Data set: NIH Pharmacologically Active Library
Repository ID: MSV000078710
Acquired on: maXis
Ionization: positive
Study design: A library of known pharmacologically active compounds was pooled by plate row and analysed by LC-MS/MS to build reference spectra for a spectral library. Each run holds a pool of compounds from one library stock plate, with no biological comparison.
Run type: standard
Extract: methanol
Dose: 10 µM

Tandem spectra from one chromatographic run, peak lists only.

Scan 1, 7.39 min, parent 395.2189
393.198 50
340.353 66
285.120 42
189.973 39
176.984 38
174.987 47
173.008 58
170.994 100
167.043 38
159.973 40
155.034 41
153.022 56
151.004 61
141.995 44
140.992 83
130.997 61
124.963 38
76.904 50

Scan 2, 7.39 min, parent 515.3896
515.388 100
513.420 39
499.392 22
469.461 26
319.154 29
306.126 23
257.243 57
244.159 22
229.127 28
213.068 22
207.211 25
190.165 22
176.147 27
172.936 22
164.141 22
153.046 23
143.016 22
123.116 23

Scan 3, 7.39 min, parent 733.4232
733.424 68
731.398 51
705.458 50
676.502 55
527.345 50
509.378 56
484.725 48
406.181 46
396.472 45
363.117 46
265.123 55
264.191 46
264.165 44
262.260 51
257.163 51
227.215 47
219.177 100
139.873 44

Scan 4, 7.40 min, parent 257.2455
255.194 36
230.119 43
211.088 38
210.894 34
185.116 45
184.112 100
172.106 34
171.971 41
171.031 48
170.095 44
169.079 32
166.067 41
155.062 38
143.987 37
137.093 38
117.960 38
107.048 33
87.004 39

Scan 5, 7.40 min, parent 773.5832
773.580 76
771.496 30
496.292 49
468.910 15
301.138 23
301.094 17
299.209 14
280.118 15
265.052 20
234.140 18
231.874 17
225.093 17
220.175 18
219.173 100
203.144 14
164.113 18
141.024 17
94.063 19

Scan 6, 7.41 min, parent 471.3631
471.360 96
469.375 13
469.348 11
366.044 13
363.181 17
362.185 100
311.172 12
307.128 11
306.125 91
271.189 13
251.067 22
250.061 93
244.993 12
230.089 11
203.179 14
156.022 12
107.081 11
90.972 12

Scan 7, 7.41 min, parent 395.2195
365.207 67
284.297 83
267.079 80
256.111 77
239.162 68
221.183 70
211.134 71
188.998 65
185.005 61
182.036 68
181.103 77
167.040 67
131.087 80
119.087 72
116.970 64
114.091 72
95.084 75
79.929 100

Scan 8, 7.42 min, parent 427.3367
427.336 100
386.235 15
355.211 13
351.250 12
294.226 14
264.142 17
260.137 15
206.930 14
204.902 13
189.008 16
178.006 20
175.120 12
160.994 17
152.994 12
149.005 12
136.120 13
135.114 16
116.927 12

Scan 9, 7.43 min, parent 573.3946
573.398 100
571.823 24
571.505 43
570.486 24
529.447 24
523.194 25
414.422 28
328.105 31
301.197 24
279.153 24
263.118 23
200.868 24
186.105 26
136.064 31
123.119 24
95.083 27
56.904 28
47.026 34

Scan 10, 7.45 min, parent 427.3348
427.335 100
398.313 19
389.257 18
387.276 16
375.020 17
345.177 16
328.282 16
304.196 18
280.064 16
269.157 21
261.033 18
260.246 23
243.124 20
215.153 19
197.122 18
149.121 18
127.052 16
96.084 18

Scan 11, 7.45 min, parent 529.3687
529.368 100
527.429 13
526.431 10
512.423 10
491.323 9
377.197 10
357.225 11
344.150 9
313.219 12
310.111 11
264.188 9
260.188 9
253.882 11
246.141 10
207.208 10
137.137 9
134.031 12
80.939 9

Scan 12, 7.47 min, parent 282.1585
282.161 48
254.190 23
228.102 35
226.157 24
226.094 100
223.129 26
198.103 34
197.111 29
196.078 30
183.066 54
180.085 25
154.064 38
123.077 26
121.061 24
120.055 48
116.099 23
107.049 70
105.084 29

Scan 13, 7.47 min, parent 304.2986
302.243 68
290.795 35
287.174 32
286.133 33
277.144 31
275.143 31
247.186 36
246.184 100
245.174 31
244.112 28
230.155 57
216.138 38
214.138 34
191.091 30
179.096 34
162.906 34
162.076 31
91.054 32

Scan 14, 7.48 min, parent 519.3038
519.311 100
517.476 37
517.435 47
517.371 72
516.429 55
490.310 34
481.234 62
463.248 35
455.346 37
358.735 38
340.295 40
325.192 40
192.099 43
184.893 41
163.143 33
125.128 33
122.096 36
102.092 38

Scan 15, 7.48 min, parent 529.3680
529.362 100
527.430 72
526.208 30
517.840 27
511.266 30
508.507 33
496.877 25
461.179 25
425.340 28
385.219 28
347.155 30
284.167 29
265.198 25
238.098 25
203.142 39
173.132 25
133.065 30
95.085 40

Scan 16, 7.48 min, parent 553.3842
551.615 100
551.402 38
551.330 46
550.624 58
486.984 41
415.383 31
396.330 32
383.225 31
341.320 37
339.282 33
287.147 33
229.027 31
220.136 36
201.167 36
189.110 35
173.012 32
123.117 33
121.098 47

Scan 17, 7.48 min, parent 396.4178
396.414 100
340.355 43
284.277 28
246.234 27
240.185 38
238.119 29
234.982 27
217.196 38
210.100 27
201.198 27
195.018 27
192.069 31
170.152 29
168.990 30
144.149 30
142.120 27
130.155 33
111.114 39

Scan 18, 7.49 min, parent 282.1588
282.161 51
266.129 28
226.094 100
196.109 34
183.065 49
180.080 38
155.069 24
154.071 20
147.078 25
136.013 21
135.091 22
133.083 25
121.107 24
120.084 21
120.055 50
119.084 37
107.059 51
105.133 21

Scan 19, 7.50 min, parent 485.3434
485.344 100
483.459 17
483.370 21
483.251 34
482.825 20
440.364 17
411.328 18
340.783 17
332.229 20
328.896 20
314.898 17
311.291 35
259.162 18
184.894 18
142.120 16
133.104 17
132.080 17
97.005 18

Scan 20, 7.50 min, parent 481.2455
481.241 61
479.332 100
467.359 73
426.314 80
383.303 78
337.894 73
303.152 73
277.764 69
239.969 61
221.112 67
217.202 66
210.086 58
203.185 72
197.111 69
196.983 98
182.891 91
139.095 69
105.066 89

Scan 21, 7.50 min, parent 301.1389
299.259 71
286.219 53
278.186 51
272.147 53
254.200 58
247.207 87
246.183 100
212.234 60
210.132 59
198.123 58
188.101 63
185.118 47
184.107 64
183.106 47
131.091 50
91.055 53
80.019 58
58.902 65

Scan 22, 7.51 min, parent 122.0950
107.070 100
106.062 71
102.070 32

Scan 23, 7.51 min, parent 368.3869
368.388 100
348.350 33
313.332 29
312.328 34
312.202 40
281.202 29
272.209 31
266.142 34
257.265 31
256.265 31
251.087 31
219.210 31
184.891 32
184.085 30
149.058 31
130.152 39
113.074 42
109.101 32

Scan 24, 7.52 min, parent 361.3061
359.312 35
359.285 32
359.210 33
290.153 35
283.235 29
247.157 27
244.171 35
234.143 28
221.115 30
212.133 27
185.053 40
169.156 38
150.095 29
150.017 32
149.020 100
143.069 32
121.026 29
50.022 33

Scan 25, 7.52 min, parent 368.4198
368.422 100
312.320 22
285.292 15
274.816 13
266.165 10
257.265 15
231.204 11
211.131 12
209.112 12
199.128 12
191.863 16
175.115 11
145.027 13
130.157 14
122.039 12
105.070 10
97.136 9
70.035 12

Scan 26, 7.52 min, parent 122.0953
122.094 61
107.070 100
106.063 97

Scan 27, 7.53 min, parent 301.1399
299.221 91
286.217 88
272.204 90
258.198 100
254.200 83
237.159 93
230.149 90
210.900 83
198.141 83
159.100 83
158.093 88
148.073 86
142.073 100
139.116 81
133.079 84
108.924 84
96.052 83
91.054 100

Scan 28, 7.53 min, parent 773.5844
773.582 100
771.441 24
727.520 27
607.381 23
511.360 29
413.272 29
344.331 24
329.987 24
329.408 25
303.171 34
271.150 26
240.947 25
220.173 50
219.173 100
214.045 25
211.001 24
172.112 28
139.071 24

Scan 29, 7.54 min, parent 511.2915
511.295 95
509.367 13
508.488 22
482.295 14
481.283 26
449.444 14
413.412 15
404.386 13
387.213 13
277.119 14
275.117 100
272.124 14
256.930 15
236.920 13
229.152 15
144.975 14
137.111 14
109.099 15

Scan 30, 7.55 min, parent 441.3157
441.319 100
399.144 21
375.313 21
353.678 25
329.112 23
328.156 21
309.198 19
275.176 23
250.866 22
241.133 21
231.237 21
231.156 19
185.140 24
159.113 18
136.111 19
129.077 31
119.093 23
107.083 21

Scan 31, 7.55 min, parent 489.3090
487.439 21
487.395 27
487.363 21
419.344 19
378.185 34
377.188 76
342.332 16
341.305 19
321.123 100
294.171 16
277.336 18
266.063 25
265.059 56
258.995 21
149.063 19
147.113 19
141.009 17
122.094 15

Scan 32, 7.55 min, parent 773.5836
773.588 96
749.485 18
705.509 22
511.433 20
511.351 34
509.333 23
466.791 18
413.258 18
325.249 18
306.186 21
220.981 18
220.176 17
219.173 100
191.069 18
145.085 22
122.103 18
109.099 17
109.076 17

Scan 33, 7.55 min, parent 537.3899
535.406 83
535.320 100
534.490 81
498.311 80
497.371 74
497.275 97
493.334 70
441.214 62
279.815 71
227.184 67
189.041 91
185.880 70
179.184 64
173.067 68
149.129 72
149.051 72
129.098 62
123.099 88

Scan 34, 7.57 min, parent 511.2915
511.286 98
509.310 87
492.469 78
433.047 86
341.165 78
316.847 100
290.791 75
276.115 83
275.133 78
226.184 84
205.013 86
186.119 81
147.123 84
138.089 81
134.070 94
130.082 81
127.969 80
124.084 73

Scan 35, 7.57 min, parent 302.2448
302.246 100
288.226 11
287.217 32
286.215 85
272.185 12
271.196 11
258.224 11
256.107 11
246.177 18
233.170 10
230.153 22
228.143 14
190.157 11
185.118 10
174.086 12
172.110 10
91.057 20
67.072 10

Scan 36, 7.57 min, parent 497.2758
497.270 100
495.261 38
481.369 31
463.083 28
443.225 25
442.216 53
441.216 27
439.195 40
386.153 24
385.140 24
355.252 25
310.207 32
287.193 25
267.065 25
188.177 25
164.945 23
157.103 24
148.956 26

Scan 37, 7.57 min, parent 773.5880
773.583 96
771.565 11
771.486 14
769.821 13
676.681 12
543.673 13
511.339 9
413.251 17
386.243 12
221.176 11
220.174 16
219.172 100
204.150 9
202.114 10
200.952 11
179.136 9
174.089 10
147.084 11

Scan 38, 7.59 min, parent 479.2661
479.268 100
477.408 4
468.793 4
455.218 3
454.179 4
383.229 3
374.215 3
372.715 3
308.114 7
273.992 3
253.050 7
252.048 9
251.044 7
221.123 3
203.937 3
159.110 3
147.108 3
109.097 3

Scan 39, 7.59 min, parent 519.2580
519.260 67
517.375 6
516.361 4
481.276 7
480.335 4
480.272 19
479.265 100
475.549 3
444.655 3
440.948 3
344.261 4
322.809 4
307.107 4
296.168 4
277.025 4
251.140 5
237.144 3
121.098 3

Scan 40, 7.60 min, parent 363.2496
361.269 37
361.174 24
360.278 37
304.117 27
292.157 35
254.187 32
240.879 24
214.954 30
208.108 30
190.154 26
187.030 28
163.155 29
156.074 30
149.022 100
128.078 43
121.029 35
106.068 32
49.023 40

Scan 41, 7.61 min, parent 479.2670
479.268 100
419.682 2
364.175 3
363.171 3
361.417 2
336.122 2
309.115 4
308.114 4
307.104 3
253.055 4
252.050 13
251.045 14
207.113 2
187.111 2
182.065 2
175.018 3
157.001 2
153.069 2

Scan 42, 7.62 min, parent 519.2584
519.258 100
517.365 8
517.292 4
503.237 9
481.304 4
480.272 20
479.330 5
479.266 30
401.222 7
363.157 4
345.164 5
334.158 4
324.188 6
307.105 11
254.241 6
251.043 10
210.040 5
59.902 4

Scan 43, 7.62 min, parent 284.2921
284.294 95
241.123 56
225.149 64
224.138 56
212.142 64
212.101 100
210.121 63
208.111 75
198.118 60
196.112 53
180.086 53
173.109 61
164.079 55
153.070 63
130.950 61
118.081 59
116.104 93
97.060 67

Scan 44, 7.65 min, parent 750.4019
746.812 17
712.383 31
711.378 100
710.376 91
709.377 97
696.352 20
693.362 42
679.475 15
677.332 17
655.507 15
509.337 14
506.189 18
505.200 14
502.809 18
487.197 19
315.043 14
262.037 15
78.103 17

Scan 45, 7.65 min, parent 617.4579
617.459 100
579.437 26
576.422 21
575.425 21
537.278 23
531.348 22
518.311 25
507.143 20
497.283 28
477.166 20
423.098 36
422.108 22
420.092 24
402.088 22
385.154 29
279.096 20
188.084 20
137.130 24

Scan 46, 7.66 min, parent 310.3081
308.212 53
258.112 51
252.040 58
248.015 48
241.130 47
237.110 55
224.099 49
209.020 47
184.107 100
183.106 47
179.094 51
174.968 47
171.158 47
171.098 53
148.107 49
147.051 47
116.052 48
98.096 47

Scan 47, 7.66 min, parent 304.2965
304.298 33
264.029 43
260.178 43
231.156 33
212.237 100
212.182 30
210.126 39
204.128 29
197.125 44
174.097 32
173.111 34
172.108 43
169.003 31
166.087 40
104.048 44
91.074 42
91.054 92
90.890 50

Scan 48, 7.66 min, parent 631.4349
631.433 100
628.558 11
625.378 11
523.417 14
430.119 19
403.294 12
343.703 13
343.316 13
324.155 10
321.195 14
307.241 11
307.116 10
299.054 11
285.144 10
251.084 11
251.043 11
227.029 13
197.111 13

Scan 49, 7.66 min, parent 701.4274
701.437 20
701.422 19
699.457 18
699.270 15
698.970 26
674.435 15
657.463 18
647.360 35
646.365 35
645.364 100
590.307 19
589.297 19
504.739 19
495.343 22
418.993 15
349.234 15
226.963 16
149.049 15

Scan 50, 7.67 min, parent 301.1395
286.220 86
285.077 29
284.133 39
267.010 29
243.059 37
229.100 28
223.126 33
213.103 40
212.238 100
210.120 34
196.117 28
186.092 41
184.885 38
184.109 30
167.068 29
98.997 30
93.070 37
91.049 50

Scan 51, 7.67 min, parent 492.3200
489.456 18
439.195 31
404.190 19
365.186 20
363.168 100
307.109 54
297.173 18
275.090 20
252.054 36
251.044 64
206.020 22
199.153 21
162.881 21
150.086 20
140.012 19
131.077 20
111.972 21
96.093 18

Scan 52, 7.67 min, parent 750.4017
713.386 17
712.390 15
711.389 13
710.390 20
710.371 27
710.172 11
709.381 100
709.298 10
695.353 12
693.347 23
583.380 9
549.364 9
449.140 10
322.277 9
191.140 9
149.058 9
132.098 10
77.906 9

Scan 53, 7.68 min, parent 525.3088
525.304 100
523.437 25
520.380 24
509.342 21
483.353 23
455.805 21
455.329 22
411.296 21
324.353 21
284.905 24
276.123 43
275.116 48
262.940 20
229.157 30
223.141 25
215.983 22
135.119 22
124.093 20

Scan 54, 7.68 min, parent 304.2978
304.294 81
302.173 40
291.161 38
288.158 39
287.228 45
286.208 68
264.028 37
232.265 36
213.233 41
212.236 100
160.111 47
143.086 42
137.097 35
122.096 50
114.128 43
104.057 39
91.060 43
91.048 45

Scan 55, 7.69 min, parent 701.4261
701.434 23
698.808 19
670.941 20
646.379 54
645.367 100
602.373 18
589.304 39
454.039 25
441.225 18
425.185 23
382.828 20
297.098 24
243.134 17
228.151 53
190.898 18
187.073 17
157.123 18
137.139 22

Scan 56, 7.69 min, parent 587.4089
587.407 100
585.512 12
584.891 12
520.251 12
520.162 10
519.259 23
518.425 11
516.523 10
506.050 12
475.223 10
418.256 13
283.268 13
189.153 13
188.120 11
187.997 11
162.937 10
129.073 12
115.075 10

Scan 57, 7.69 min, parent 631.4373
631.439 100
593.484 33
496.243 25
420.086 22
363.341 25
355.103 23
310.221 30
285.012 67
273.150 25
268.978 24
267.004 30
254.194 31
251.093 25
226.030 23
200.141 23
184.899 29
144.061 28
133.100 27

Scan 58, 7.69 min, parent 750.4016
729.787 12
712.663 12
712.376 19
711.375 84
710.378 22
709.375 100
695.346 12
694.375 18
693.350 31
687.160 11
670.421 11
655.294 11
593.404 11
538.991 11
523.235 11
519.256 13
385.231 10
331.217 22

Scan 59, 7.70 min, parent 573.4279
573.425 100
571.484 84
571.424 32
571.343 32
559.078 34
549.387 34
532.932 36
530.348 38
497.276 58
403.223 30
380.308 31
367.336 34
336.341 32
298.107 30
184.888 33
164.103 29
119.082 30
100.073 31

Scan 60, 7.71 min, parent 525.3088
525.308 60
523.395 31
523.305 22
522.307 20
490.315 21
483.367 20
438.286 23
310.291 20
275.114 100
269.210 20
268.179 20
252.878 26
247.169 29
234.994 19
229.152 30
227.194 20
173.085 20
138.136 22

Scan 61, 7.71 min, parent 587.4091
587.411 100
585.506 14
585.369 14
541.400 14
519.256 45
454.297 13
445.184 15
441.316 14
432.265 15
406.474 15
227.230 13
223.147 14
177.157 14
163.145 14
149.075 15
146.087 14
116.097 15
109.080 15

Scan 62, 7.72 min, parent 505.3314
505.332 100
503.427 48
503.357 42
468.465 46
368.199 41
339.267 43
272.121 54
265.954 46
243.171 40
236.051 37
204.094 41
191.176 39
158.817 37
157.001 37
147.121 37
133.086 38
123.132 37
90.972 36

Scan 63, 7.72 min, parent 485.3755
485.377 100
483.792 9
483.391 8
456.753 10
394.236 11
370.191 10
341.251 12
307.797 11
297.032 10
259.944 9
231.044 11
227.176 10
200.149 9
191.113 9
163.153 8
149.129 10
123.115 12
105.066 11

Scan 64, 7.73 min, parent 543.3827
543.383 100
541.428 29
503.300 8
457.191 8
315.208 8
314.202 9
302.148 9
274.823 8
251.052 9
235.055 8
186.100 8
184.882 8
179.064 8
177.125 8
161.052 8
135.109 9
134.109 8
107.085 9

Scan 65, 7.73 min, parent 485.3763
485.382 100
483.371 59
447.281 27
446.335 33
445.245 28
434.502 28
405.492 35
394.283 25
343.216 24
342.199 26
335.239 27
285.036 28
232.216 25
221.129 28
158.085 25
157.857 29
133.104 25
121.098 26

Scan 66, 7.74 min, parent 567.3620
565.357 100
564.358 46
549.351 61
526.321 54
395.157 50
319.193 50
309.195 44
308.132 44
270.819 44
249.946 47
236.054 52
222.098 53
219.180 49
158.113 44
157.101 46
129.068 45
109.049 49
94.063 48

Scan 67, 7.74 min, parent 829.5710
758.689 30
757.497 29
756.499 62
755.500 100
754.503 23
717.464 43
688.435 24
684.454 22
595.383 21
554.404 22
553.327 22
519.345 25
519.262 32
338.333 25
282.280 23
227.193 25
187.065 23
155.074 29

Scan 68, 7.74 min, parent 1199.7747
1199.765 100
1057.591 12
921.553 12
786.393 11
687.551 14
685.564 11
685.429 26
608.430 12
539.386 11
538.387 12
537.481 12
537.391 37
469.832 12
460.175 11
411.219 12
369.192 13
219.175 17
129.983 13

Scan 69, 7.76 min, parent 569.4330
569.434 59
567.368 100
566.379 14
394.394 15
364.261 20
363.265 44
307.200 32
292.176 22
251.141 24
250.141 16
236.113 31
235.125 14
223.111 24
219.172 35
201.122 20
163.111 33
157.099 47
119.090 16

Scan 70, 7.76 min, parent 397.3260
397.323 100
381.337 39
340.122 31
320.296 35
309.237 33
295.189 36
284.210 30
236.167 33
229.202 43
229.160 36
209.840 35
198.124 32
175.010 30
161.128 33
156.079 34
135.116 32
133.090 30
107.085 32

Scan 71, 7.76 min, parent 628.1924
625.395 23
359.025 36
357.065 27
356.063 34
355.068 100
341.014 31
299.061 37
286.008 33
285.007 59
283.042 27
281.052 77
266.995 37
226.036 25
225.041 27
224.068 25
223.061 69
207.028 40
147.066 46

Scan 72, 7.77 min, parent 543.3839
543.378 100
541.827 28
541.430 44
541.371 47
540.395 29
491.559 27
463.289 27
451.316 32
417.085 33
396.369 28
340.038 33
283.928 26
264.123 34
252.053 28
236.947 26
177.160 31
173.135 28
123.104 27

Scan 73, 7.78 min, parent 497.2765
497.276 77
495.419 50
495.360 55
495.294 42
494.466 47
453.360 39
441.212 100
369.219 48
318.791 43
266.155 36
236.057 36
187.081 44
178.008 36
174.105 41
159.111 39
145.100 39
129.988 34
99.964 35

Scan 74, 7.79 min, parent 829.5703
829.582 52
787.761 33
757.491 31
756.510 73
756.502 41
755.491 100
754.465 50
717.429 35
687.439 34
634.920 32
569.355 32
355.091 32
318.109 33
314.103 30
226.980 34
219.174 39
173.082 38
111.112 30
